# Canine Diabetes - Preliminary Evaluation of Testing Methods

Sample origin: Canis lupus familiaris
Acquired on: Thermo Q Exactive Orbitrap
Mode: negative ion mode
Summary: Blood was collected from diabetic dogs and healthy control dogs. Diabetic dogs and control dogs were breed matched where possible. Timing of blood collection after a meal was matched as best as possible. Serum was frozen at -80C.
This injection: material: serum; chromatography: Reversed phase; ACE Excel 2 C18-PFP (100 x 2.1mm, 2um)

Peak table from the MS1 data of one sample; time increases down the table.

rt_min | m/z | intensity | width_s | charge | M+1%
4.67 | 89.075 | 1.5e5 | 2 | - | -
4.67 | 88.901 | 9.4e4 | 2 | - | -
4.68 | 88.899 | 1.1e5 | 3 | - | -
4.68 | 131.035 | 5.0e5 | 6 | 1 | 6
4.72 | 89.010 | 2.1e5 | 3 | - | -
4.75 | 92.007 | 1.6e5 | 2 | - | -
4.76 | 89.010 | 2.4e5 | 3 | - | -
4.76 | 240.928 | 1.5e5 | 163 | - | -
4.76 | 89.075 | 1.3e5 | 2 | - | -
4.77 | 88.899 | 1.2e5 | 2 | - | -
4.79 | 88.965 | 2.4e5 | 11 | - | -
4.81 | 312.942 | 3.5e5 | 300 | - | -
4.82 | 89.010 | 2.2e5 | 3 | - | -
4.82 | 88.899 | 1.4e5 | 1 | - | -
4.82 | 89.075 | 1.2e5 | 2 | - | -
4.83 | 89.076 | 1.1e5 | 1 | - | -
4.83 | 88.901 | 1.0e5 | 4 | - | -
4.85 | 382.099 | 2.6e5 | 8 | 1 | 15
4.86 | 232.974 | 2.1e5 | 140 | - | -
4.86 | 88.899 | 8.0e4 | 3 | - | -
4.87 | 164.836 | 9.5e4 | 13 | - | -
4.88 | 218.946 | 5.6e5 | 240 | - | -
4.89 | 117.056 | 2.4e5 | 6 | 1 | 8
4.91 | 89.010 | 2.2e5 | 7 | - | -
4.92 | 162.839 | 2.9e5 | 14 | - | -
4.92 | 89.075 | 9.7e4 | 2 | - | -
4.93 | 232.028 | 1.9e5 | 6 | 1 | 11
4.95 | 240.910 | 9.7e4 | 195 | - | -
4.97 | 89.075 | 1.6e5 | 3 | - | -
4.97 | 100.988 | 1.4e5 | 2 | - | -
4.97 | 88.899 | 1.7e5 | 1 | - | -
4.99 | 88.901 | 1.3e5 | 2 | - | -
5.01 | 100.988 | 1.5e5 | 13 | - | -
5.05 | 89.075 | 1.5e5 | 1 | - | -
5.06 | 88.899 | 1.3e5 | 2 | - | -
5.06 | 88.965 | 2.4e5 | 6 | - | -
5.06 | 88.901 | 1.1e5 | 2 | - | -
5.06 | 89.077 | 9.8e4 | 1 | - | -
5.06 | 262.936 | 5.1e5 | 236 | - | -
5.09 | 222.947 | 1.0e5 | 256 | - | -
5.09 | 203.056 | 9.8e4 | 7 | - | -
5.13 | 89.075 | 1.2e5 | 1 | - | -
5.14 | 88.966 | 2.3e5 | 2 | - | -
5.17 | 92.007 | 1.7e5 | 20 | - | -
5.17 | 89.075 | 1.1e5 | 1 | - | -
5.22 | 88.965 | 2.3e5 | 7 | - | -
5.26 | 89.075 | 1.0e5 | 2 | - | -
5.27 | 92.007 | 1.6e5 | 12 | - | -
5.27 | 117.056 | 1.1e5 | 7 | - | -
5.32 | 88.966 | 2.2e5 | 4 | - | -
5.34 | 89.010 | 2.4e5 | 3 | - | -
5.35 | 235.082 | 3.0e5 | 7 | 1 | 11
5.37 | 418.903 | 2.1e5 | 256 | 1 | 14
5.37 | 307.929 | 1.0e5 | 247 | - | -
5.38 | 186.965 | 2.1e5 | 289 | - | -
5.39 | 153.023 | 1.5e5 | 13 | - | -
5.40 | 100.988 | 1.6e5 | 39 | - | -
5.41 | 89.075 | 9.1e4 | 2 | - | -
5.41 | 88.899 | 8.8e4 | 1 | - | -
5.42 | 92.007 | 1.6e5 | 2 | - | -
5.44 | 89.010 | 2.3e5 | 6 | - | -
5.47 | 88.899 | 1.0e5 | 4 | - | -
5.47 | 88.965 | 2.6e5 | 8 | - | -
5.55 | 146.961 | 3.0e5 | 315 | - | -
5.57 | 89.075 | 1.2e5 | 2 | - | -
5.57 | 224.963 | 7.7e4 | 165 | - | -
5.58 | 88.899 | 1.2e5 | 2 | - | -
5.65 | 145.051 | 1.1e5 | 8 | - | -
5.65 | 88.965 | 2.2e5 | 2 | - | -
5.66 | 88.899 | 9.2e4 | 2 | - | -
5.66 | 356.085 | 7.9e4 | 5 | - | -
5.67 | 312.095 | 6.3e5 | 5 | 1 | 13
5.67 | 134.047 | 1.3e5 | 6 | - | -
5.67 | 89.077 | 9.1e4 | 2 | - | -
5.67 | 304.063 | 8.9e4 | 5 | - | -
5.68 | 302.066 | 2.3e5 | 6 | - | -
5.73 | 89.010 | 2.2e5 | 33 | - | -
5.75 | 92.007 | 1.9e5 | 20 | - | -
5.75 | 185.043 | 1.4e5 | 5 | - | -
5.76 | 89.075 | 1.1e5 | 3 | - | -
5.80 | 89.075 | 1.3e5 | 5 | - | -
5.82 | 88.901 | 8.4e4 | 5 | - | -
5.83 | 220.065 | 1.0e5 | 5 | - | -
5.84 | 89.011 | 1.2e5 | 2 | - | -
5.85 | 92.007 | 1.7e5 | 4 | - | -
5.87 | 100.988 | 1.1e5 | 4 | - | -
5.88 | 245.114 | 2.2e5 | 4 | 1 | 12
5.88 | 88.899 | 1.0e5 | 2 | - | -
5.94 | 149.009 | 7.7e4 | 43 | - | -
5.95 | 115.040 | 1.8e5 | 6 | - | -
5.95 | 92.025 | 1.2e5 | 9 | - | -
5.95 | 100.988 | 9.6e4 | 7 | - | -
5.95 | 253.031 | 7.9e4 | 5 | - | -
5.96 | 229.033 | 3.3e5 | 5 | - | -
5.96 | 257.101 | 1.3e5 | 4 | 1 | 15
5.96 | 71.050 | 1.3e5 | 4 | - | -
5.96 | 291.003 | 1.2e5 | 5 | - | -
5.96 | 247.013 | 3.0e5 | 5 | 1 | 9
5.96 | 175.014 | 1.9e5 | 5 | 1 | 12
5.97 | 92.007 | 1.8e5 | 6 | - | -
5.98 | 316.078 | 1.3e5 | 3 | 1 | 17
5.99 | 162.839 | 3.2e5 | 14 | - | -
5.99 | 88.899 | 8.8e4 | 1 | - | -
5.99 | 92.007 | 1.6e5 | 1 | - | -
5.99 | 89.075 | 1.1e5 | 3 | - | -
5.99 | 164.836 | 1.0e5 | 14 | - | -
6.00 | 160.842 | 3.5e5 | 14 | - | -
6.01 | 92.025 | 1.4e5 | 4 | - | -
6.02 | 92.007 | 1.6e5 | 2 | - | -
6.06 | 115.999 | 9.2e4 | 53 | - | -
6.06 | 88.966 | 1.5e5 | 4 | - | -
6.07 | 92.025 | 1.5e5 | 2 | - | -
6.09 | 92.007 | 1.6e5 | 4 | - | -
6.09 | 148.025 | 1.5e5 | 51 | - | -
6.09 | 155.010 | 8.9e4 | 34 | - | -
6.09 | 127.999 | 7.9e4 | 41 | - | -
6.09 | 84.009 | 3.8e5 | 19 | - | -
6.10 | 325.032 | 2.5e5 | 3 | 1 | 12
6.10 | 131.035 | 2.5e5 | 11 | - | -
6.10 | 368.085 | 1.7e5 | 2 | - | -
6.10 | 625.153 | 1.6e5 | 2 | 1 | 28
6.10 | 184.073 | 1.1e5 | 2 | - | -
6.10 | 311.063 | 1.0e5 | 2 | 1 | 11
6.10 | 441.021 | 8.2e4 | 3 | - | -
6.11 | 313.079 | 6.6e5 | 2 | 1 | 12
6.11 | 135.031 | 6.4e5 | 2 | 1 | 6
6.11 | 379.051 | 5.4e5 | 2 | 1 | 16
6.11 | 557.136 | 3.9e5 | 2 | 1 | 28
6.11 | 397.031 | 3.5e5 | 3 | 1 | 15
6.11 | 92.007 | 1.8e5 | 9 | - | -
6.11 | 381.067 | 1.7e5 | 2 | 1 | 13
6.11 | 365.051 | 1.6e5 | 2 | 1 | 13
6.11 | 571.130 | 1.0e5 | 2 | 1 | 29
6.11 | 803.235 | 9.7e4 | 2 | 1 | 40
6.11 | 208.065 | 4.6e5 | 5 | - | -
6.11 | 269.089 | 3.4e5 | 3 | 1 | 12
6.11 | 146.010 | 1.3e5 | 49 | - | -
6.11 | 619.106 | 1.1e5 | 2 | 1 | 28
6.11 | 201.015 | 8.5e4 | 44 | - | -
6.11 | 365.085 | 8.3e4 | 3 | - | -
6.11 | 403.048 | 1.5e5 | 3 | - | -
6.14 | 298.917 | 1.2e5 | 6 | - | -
6.15 | 160.026 | 1.0e5 | 13 | - | -
6.15 | 92.025 | 1.7e5 | 6 | - | -
6.16 | 89.075 | 9.5e4 | 1 | - | -
6.17 | 88.899 | 9.5e4 | 2 | - | -
6.19 | 181.037 | 1.1e5 | 3 | - | -
6.20 | 92.025 | 1.7e5 | 2 | - | -
6.21 | 103.015 | 1.6e5 | 95 | - | -
6.21 | 159.066 | 3.2e5 | 3 | 1 | 8
6.21 | 277.086 | 1.3e5 | 3 | 1 | 16
6.22 | 169.098 | 2.9e5 | 3 | - | -
6.22 | 142.087 | 2.2e5 | 3 | 1 | 10
6.22 | 275.071 | 1.0e5 | 2 | - | -
6.22 | 116.072 | 9.3e4 | 2 | - | -
6.23 | 221.940 | 1.2e5 | 7 | - | -
6.24 | 372.079 | 6.7e5 | 2 | 1 | 18
6.24 | 294.030 | 6.4e5 | 4 | - | -
6.24 | 328.090 | 5.9e5 | 2 | 1 | 14
6.24 | 318.061 | 3.3e5 | 2 | 1 | 13
6.24 | 350.072 | 2.8e5 | 2 | 1 | 17
6.24 | 171.041 | 1.2e5 | 60 | - | -
6.24 | 210.972 | 1.0e5 | 3 | - | -
6.24 | 158.009 | 9.5e4 | 41 | - | -
6.24 | 208.062 | 7.7e4 | 3 | - | -
6.24 | 130.015 | 6.2e5 | 62 | 1 | 5
6.24 | 84.009 | 4.2e5 | 7 | - | -
6.24 | 103.003 | 3.8e5 | 63 | - | -
6.24 | 215.033 | 3.6e5 | 4 | 1 | 8
6.24 | 114.020 | 3.2e5 | 76 | - | -
6.24 | 170.092 | 3.1e5 | 3 | - | -
6.24 | 127.015 | 1.4e5 | 251 | - | -
6.24 | 187.036 | 1.0e5 | 51 | - | -
6.24 | 115.015 | 8.4e4 | 84 | - | -
6.24 | 180.067 | 2.1e5 | 3 | 1 | 13
6.24 | 316.067 | 1.8e5 | 3 | 1 | 17
6.24 | 144.030 | 1.1e5 | 49 | - | -
6.24 | 338.019 | 1.0e5 | 5 | 1 | 17
6.24 | 247.075 | 9.1e4 | 2 | - | -
6.24 | 222.936 | 9.1e4 | 7 | - | -
6.24 | 188.986 | 7.8e4 | 6 | - | -
6.25 | 132.995 | 1.8e5 | 4 | - | -
6.25 | 142.015 | 1.1e5 | 44 | - | -
6.25 | 289.944 | 1.1e5 | 3 | - | -
6.25 | 117.019 | 1.0e5 | 17 | - | -
6.25 | 218.997 | 3.3e5 | 5 | - | -
6.25 | 97.004 | 3.0e5 | 5 | - | -
6.25 | 300.047 | 2.0e5 | 5 | 1 | 12
6.25 | 132.030 | 1.6e5 | 69 | - | -
6.25 | 310.002 | 1.4e5 | 5 | 1 | 21
6.25 | 226.072 | 9.7e4 | 3 | - | -
6.25 | 295.033 | 9.0e4 | 4 | - | -
6.25 | 413.103 | 8.0e4 | 3 | - | -
6.25 | 89.075 | 7.7e4 | 2 | - | -
6.25 | 92.007 | 1.8e5 | 2 | - | -
6.26 | 362.017 | 1.4e5 | 5 | - | -
6.26 | 213.088 | 8.4e4 | 3 | - | -
6.26 | 148.955 | 1.7e5 | 6 | - | -
6.26 | 139.015 | 1.3e5 | 58 | - | -
6.27 | 118.015 | 2.1e5 | 89 | - | -
